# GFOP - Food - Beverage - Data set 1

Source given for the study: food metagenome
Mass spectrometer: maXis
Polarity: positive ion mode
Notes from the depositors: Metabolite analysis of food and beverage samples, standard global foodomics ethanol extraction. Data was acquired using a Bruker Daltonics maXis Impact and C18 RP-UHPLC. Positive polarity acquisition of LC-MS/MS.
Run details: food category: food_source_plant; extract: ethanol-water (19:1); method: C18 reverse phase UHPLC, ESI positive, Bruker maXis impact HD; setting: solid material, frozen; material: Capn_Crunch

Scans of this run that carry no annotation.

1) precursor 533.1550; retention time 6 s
BIG PEAKS: 191.0393, 200.0442, 272.0658, 281.0700, 362.0987. MID-SIZE PEAKS: 127.0372, 145.0483, 182.0338, 209.0488, 219.0213, 249.0254, 261.0289, 279.0399, 291.0393, 321.0499, 381.0712, 399.0823, 441.0911. SMALL PEAKS: 140.0236, 146.0296, 155.0291, 158.9940, 192.0406, 201.0095, 201.0464, 202.0394, 231.0152, 243.0166, 262.0293, 263.0571, 273.0222, 280.0410, 282.0716, 309.0563, 333.0468, 351.0584.

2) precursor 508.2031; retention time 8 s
BIG PEAKS: 120.0807, 166.0855. MID-SIZE PEAKS: 149.0591, 167.0900. SMALL PEAKS: 103.0553, 121.0826, 131.0475.

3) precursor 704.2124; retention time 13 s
BIG PEAKS: 365.1051. MID-SIZE PEAKS: 185.0418, 281.0703, 362.0965, 366.1080. SMALL PEAKS: 127.0403, 145.0490, 163.0608, 191.0398, 200.0442, 203.0542, 272.0655, 282.0727.

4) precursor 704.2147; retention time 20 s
BIG PEAKS: 365.1049. MID-SIZE PEAKS: 203.0530, 281.0692, 362.0971, 366.1093. SMALL PEAKS: 127.0376, 145.0488, 163.0587, 185.0410, 272.0627, 325.1076.

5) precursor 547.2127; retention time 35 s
BIG PEAKS: 188.0701. MID-SIZE PEAKS: 146.0592, 189.0748, 205.0975. SMALL PEAKS: 159.0926, 190.0740, 206.1017.

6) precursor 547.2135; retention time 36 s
BIG PEAKS: 188.0709. MID-SIZE PEAKS: 189.0755, 205.0975. SMALL PEAKS: 132.0806, 144.0814, 146.0594, 147.0629, 159.0895, 190.0714, 206.0946.

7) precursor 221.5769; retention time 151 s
BIG PEAKS: 148.0506. MID-SIZE PEAKS: 119.0366, 120.0438, 176.0566, 177.0647, 178.0707. SMALL PEAKS: 81.0433, 84.0452, 92.0499, 102.0550, 106.0412, 108.0547, 112.0329, 112.9908, 121.0451, 126.0418, 130.0482, 132.0431, 134.0522, 135.0439, 143.0612, 189.0499, 191.0681, 195.0671.

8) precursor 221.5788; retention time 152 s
BIG PEAKS: 148.0508. MID-SIZE PEAKS: 106.0382, 119.0371, 120.0450, 135.0467, 176.0557, 177.0641. SMALL PEAKS: 108.0546, 121.0473, 131.0056, 134.0309, 134.0518, 178.0701.

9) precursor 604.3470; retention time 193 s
BIG PEAKS: 187.1447, 226.1193, 243.1437. MID-SIZE PEAKS: 120.0793, 146.0911, 177.0511, 198.1245, 215.1378, 244.1470, 390.2166. SMALL PEAKS: 101.0725, 110.0717, 115.0884, 129.1025, 162.0556, 188.1449, 216.1416, 227.1225, 245.1306, 344.1956, 373.1857, 391.2139.

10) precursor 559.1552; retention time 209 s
BIG PEAKS: 162.0551. MID-SIZE PEAKS: 190.0490, 208.0606. SMALL PEAKS: 109.0298, 147.0447, 163.0580, 209.0602, 316.0812, 334.0929.

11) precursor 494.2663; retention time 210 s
BIG PEAKS: 177.0542, 234.1125, 322.2125. MID-SIZE PEAKS: 128.1069, 145.0290, 147.0429, 204.1020, 275.1750, 305.1846, 348.2278. SMALL PEAKS: 84.0792, 117.0314, 119.0490, 146.1641, 148.0460, 149.0594, 178.0597, 203.1208, 221.1310, 233.1296, 235.1172, 248.1312, 251.1328, 276.1826, 304.2024, 323.2171, 349.2304, 481.2319, 494.2699.

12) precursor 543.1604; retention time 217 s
BIG PEAKS: 146.0596, 174.0543. MID-SIZE PEAKS: 162.0544, 192.0645. SMALL PEAKS: 109.0295, 128.0489, 129.1021, 147.0590, 175.0590, 190.0495, 204.1028, 208.0605, 243.0846, 246.0743, 264.0839, 300.0872, 318.0974, 333.0092, 371.0750, 421.2115, 451.2210.

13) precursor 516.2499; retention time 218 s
BIG PEAKS: 147.0437, 204.1019, 421.2114, 516.2488. MID-SIZE PEAKS: 205.1062, 218.1174, 275.1750, 422.2162. SMALL PEAKS: 146.0594, 148.0472, 162.0543, 219.1210, 258.1507, 276.1804, 323.0952, 422.1663.

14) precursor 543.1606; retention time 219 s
BIG PEAKS: 146.0596, 174.0547. MID-SIZE PEAKS: 147.0635, 162.0541, 175.0573, 192.0655. SMALL PEAKS: 109.0305, 110.0737, 128.0470, 163.0576, 177.0547, 190.0505, 204.1039, 208.0597, 246.0748, 291.0627.

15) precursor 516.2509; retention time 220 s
BIG PEAKS: 147.0443, 204.1013, 421.2132. MID-SIZE PEAKS: 146.0577, 205.1069, 218.1190, 275.1755, 422.2147, 516.2535. SMALL PEAKS: 112.1101, 129.1400, 148.0488, 162.0568, 177.0515, 423.2175.

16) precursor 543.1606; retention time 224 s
BIG PEAKS: 146.0602. MID-SIZE PEAKS: 147.0617, 162.0541, 174.0552, 192.0639. SMALL PEAKS: 109.0286, 120.0826, 128.0489, 163.0576, 166.0872, 175.0582, 190.0504, 208.0604, 300.0937, 318.0930.

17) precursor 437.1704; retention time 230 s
BIG PEAKS: 378.0966, 420.1451. MID-SIZE PEAKS: 147.0456, 181.0475, 349.0728, 366.0956, 379.0964. SMALL PEAKS: 162.0570, 167.0699, 177.0570, 204.1016, 233.0769, 306.0513, 316.0640, 318.0469, 323.0877, 348.0855, 421.1363, 437.1669.

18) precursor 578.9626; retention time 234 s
BIG PEAKS: 207.0647. MID-SIZE PEAKS: 147.0436, 175.0387, 208.0686. SMALL PEAKS: 110.0718, 119.0469, 120.0795, 162.0560, 166.0822, 190.0511, 351.1058, 369.1191.

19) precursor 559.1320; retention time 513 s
BIG PEAKS: 559.1323. MID-SIZE PEAKS: 365.1107. SMALL PEAKS: 355.0704, 356.0635.

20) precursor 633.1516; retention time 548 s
BIG PEAKS: 633.1497. SMALL PEAKS: 266.9944, 301.0582, 343.0188, 355.0681, 356.0604, 357.0692, 358.0743, 365.1072.

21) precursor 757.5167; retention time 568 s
BIG PEAKS: 757.5187. MID-SIZE PEAKS: 184.0707, 365.1019. SMALL PEAKS: 203.0543.

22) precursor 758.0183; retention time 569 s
BIG PEAKS: 758.0191. MID-SIZE PEAKS: 365.1053. SMALL PEAKS: 184.0747.

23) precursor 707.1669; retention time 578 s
BIG PEAKS: 365.1047, 707.1688. SMALL PEAKS: 203.0514, 299.0643, 355.0645, 357.0661, 366.1121.

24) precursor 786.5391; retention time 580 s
BIG PEAKS: 786.5377. MID-SIZE PEAKS: 184.0745, 365.1056. SMALL PEAKS: 284.8109.

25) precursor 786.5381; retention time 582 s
BIG PEAKS: 786.5390. MID-SIZE PEAKS: 284.8142, 365.1039. SMALL PEAKS: 184.0752.

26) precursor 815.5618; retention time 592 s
BIG PEAKS: 815.5610. MID-SIZE PEAKS: 365.1057.

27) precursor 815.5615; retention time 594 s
BIG PEAKS: 815.5593. MID-SIZE PEAKS: 365.1070. SMALL PEAKS: 203.0541, 284.8138, 366.1091, 505.3385.

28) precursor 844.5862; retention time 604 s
BIG PEAKS: 844.5815. MID-SIZE PEAKS: 365.1059.

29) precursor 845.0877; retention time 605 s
BIG PEAKS: 845.0829. MID-SIZE PEAKS: 365.1055. SMALL PEAKS: 366.1125, 389.2523, 621.4196, 843.5643.

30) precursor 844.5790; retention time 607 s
BIG PEAKS: 844.5823. MID-SIZE PEAKS: 365.1064. SMALL PEAKS: 117.0904, 342.7713, 366.1073, 505.3268.

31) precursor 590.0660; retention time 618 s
BIG PEAKS: 365.1068, 590.0632. MID-SIZE PEAKS: 185.0425, 203.0526, 587.5488. SMALL PEAKS: 284.8131, 366.1138, 588.5573.

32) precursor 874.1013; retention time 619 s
BIG PEAKS: 874.1031. MID-SIZE PEAKS: 365.1069. SMALL PEAKS: 186.1272, 190.9032, 342.7751, 366.1118.

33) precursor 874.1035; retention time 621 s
BIG PEAKS: 365.1078, 874.1053. MID-SIZE PEAKS: 366.1118. SMALL PEAKS: 203.0537, 367.1032.

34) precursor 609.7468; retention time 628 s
BIG PEAKS: 609.4129, 609.7472, 610.0817. SMALL PEAKS: 608.7380, 609.0790.

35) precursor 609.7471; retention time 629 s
BIG PEAKS: 609.7470. SMALL PEAKS: 80.9485, 365.1022, 505.3617.

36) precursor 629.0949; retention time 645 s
BIG PEAKS: 629.0935. SMALL PEAKS: 158.9644, 185.0391, 203.0523, 226.9522, 365.0997, 371.2393, 626.4178.

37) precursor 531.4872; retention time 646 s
BIG PEAKS: 365.1074, 531.4869. MID-SIZE PEAKS: 203.0514. SMALL PEAKS: 90.9774, 185.0424, 366.1095.

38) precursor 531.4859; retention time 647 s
BIG PEAKS: 203.0539, 365.1057, 531.4852. MID-SIZE PEAKS: 185.0405, 366.1100. SMALL PEAKS: 80.9479, 158.9650.

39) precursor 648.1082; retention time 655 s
BIG PEAKS: 648.1070. MID-SIZE PEAKS: 365.1070. SMALL PEAKS: 80.9486, 203.0551.

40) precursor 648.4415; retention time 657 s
BIG PEAKS: 648.4409. SMALL PEAKS: 203.0567, 365.1064, 389.2576, 621.4178, 632.4099.
